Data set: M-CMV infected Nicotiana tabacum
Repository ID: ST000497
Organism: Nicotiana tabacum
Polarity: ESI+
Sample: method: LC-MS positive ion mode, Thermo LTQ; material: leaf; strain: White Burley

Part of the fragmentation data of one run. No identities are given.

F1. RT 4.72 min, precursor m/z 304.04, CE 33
286.81 : 999
199.00 : 204
286.13 : 97
285.32 : 89

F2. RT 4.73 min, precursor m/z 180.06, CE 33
133.94 : 999
132.92 : 972
162.93 : 856
132.06 : 180
134.99 : 169
162.14 : 164
160.90 : 109
151.04 : 79
148.07 : 48

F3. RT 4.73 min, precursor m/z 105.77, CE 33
105.91 : 999
88.01 : 68
59.96 : 40
89.04 : 34
72.88 : 22
86.40 : 16
78.06 : 12
58.93 : 10
76.88 : 9

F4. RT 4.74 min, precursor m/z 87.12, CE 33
86.82 : 999
68.94 : 7

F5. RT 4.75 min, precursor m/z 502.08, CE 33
287.26 : 999
269.23 : 406
449.40 : 173
305.30 : 158
466.73 : 97
483.30 : 79
259.29 : 66
485.27 : 62
229.26 : 56
213.25 : 52

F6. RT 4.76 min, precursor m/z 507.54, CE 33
327.28 : 999
329.32 : 315
460.41 : 205
489.46 : 195
328.27 : 176
461.46 : 170
202.97 : 158
309.45 : 75
330.42 : 58
490.61 : 47

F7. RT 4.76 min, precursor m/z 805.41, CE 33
643.32 : 999
773.44 : 896
611.36 : 760
772.81 : 153

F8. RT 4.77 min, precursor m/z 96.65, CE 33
95.87 : 999
96.99 : 656

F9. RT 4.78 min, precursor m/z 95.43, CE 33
95.89 : 999
94.91 : 778

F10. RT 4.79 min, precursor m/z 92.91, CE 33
92.98 : 999
60.87 : 70
61.98 : 7

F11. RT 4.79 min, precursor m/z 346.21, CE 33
173.03 : 999
293.24 : 640
275.21 : 465
311.21 : 435
155.03 : 288
212.95 : 127
310.49 : 52

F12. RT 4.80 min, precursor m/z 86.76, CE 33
86.95 : 999
68.90 : 5

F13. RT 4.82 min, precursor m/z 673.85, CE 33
642.58 : 999
656.59 : 970
527.53 : 908
526.70 : 759
641.60 : 580
511.44 : 547
512.27 : 489
525.54 : 462
655.46 : 454
587.51 : 406

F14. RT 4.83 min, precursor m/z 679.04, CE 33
351.29 : 999
661.53 : 158
333.27 : 141
563.40 : 74
315.40 : 69
643.47 : 50
235.10 : 43

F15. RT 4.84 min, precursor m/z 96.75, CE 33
96.96 : 999
68.93 : 12
54.97 : 9

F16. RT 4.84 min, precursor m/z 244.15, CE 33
226.18 : 999

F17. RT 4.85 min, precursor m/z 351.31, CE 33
333.33 : 999
281.20 : 379
195.05 : 303
235.20 : 294
334.37 : 183
332.67 : 152
253.17 : 102
304.26 : 92
315.37 : 57
319.11 : 52

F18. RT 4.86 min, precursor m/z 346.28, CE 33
293.14 : 999
172.87 : 893
311.33 : 646
275.36 : 589
212.97 : 576
155.11 : 261
310.55 : 219
329.20 : 83
195.22 : 77
328.18 : 63

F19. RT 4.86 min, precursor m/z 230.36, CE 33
212.20 : 999
213.22 : 186
194.13 : 44

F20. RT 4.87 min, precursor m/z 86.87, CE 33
86.89 : 999
85.94 : 662

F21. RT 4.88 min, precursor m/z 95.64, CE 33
95.78 : 999
82.94 : 1
62.96 : 1

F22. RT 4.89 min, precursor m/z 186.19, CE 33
70.96 : 999
56.90 : 861
85.03 : 785
169.09 : 323
167.04 : 175
168.14 : 118
110.03 : 106
98.88 : 94
112.98 : 76
149.09 : 57

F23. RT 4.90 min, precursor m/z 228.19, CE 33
193.20 : 999
211.16 : 811
175.05 : 589
210.24 : 447
158.88 : 146
209.04 : 54
151.12 : 42
108.86 : 42

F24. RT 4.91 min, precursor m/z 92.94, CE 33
92.85 : 999
60.93 : 87
74.98 : 17

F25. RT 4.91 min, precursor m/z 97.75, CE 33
97.90 : 999
69.03 : 26
54.86 : 25

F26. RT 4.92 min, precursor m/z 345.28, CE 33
327.25 : 999
309.22 : 395
211.11 : 304
291.37 : 246
328.35 : 140
292.29 : 61
273.29 : 55
229.07 : 55
313.31 : 52
310.21 : 49

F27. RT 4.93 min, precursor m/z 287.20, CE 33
270.36 : 999
269.45 : 161
105.98 : 99
268.58 : 73
102.02 : 66
244.30 : 61
87.88 : 61

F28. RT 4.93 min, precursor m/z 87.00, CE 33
86.81 : 999
68.96 : 14

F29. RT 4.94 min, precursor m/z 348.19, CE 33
212.99 : 999
295.25 : 270
172.96 : 229
195.15 : 153
313.23 : 135
155.00 : 71

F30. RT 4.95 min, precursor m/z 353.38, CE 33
335.23 : 999
235.07 : 351
336.45 : 198
317.37 : 147
253.22 : 89
325.39 : 78
236.16 : 62
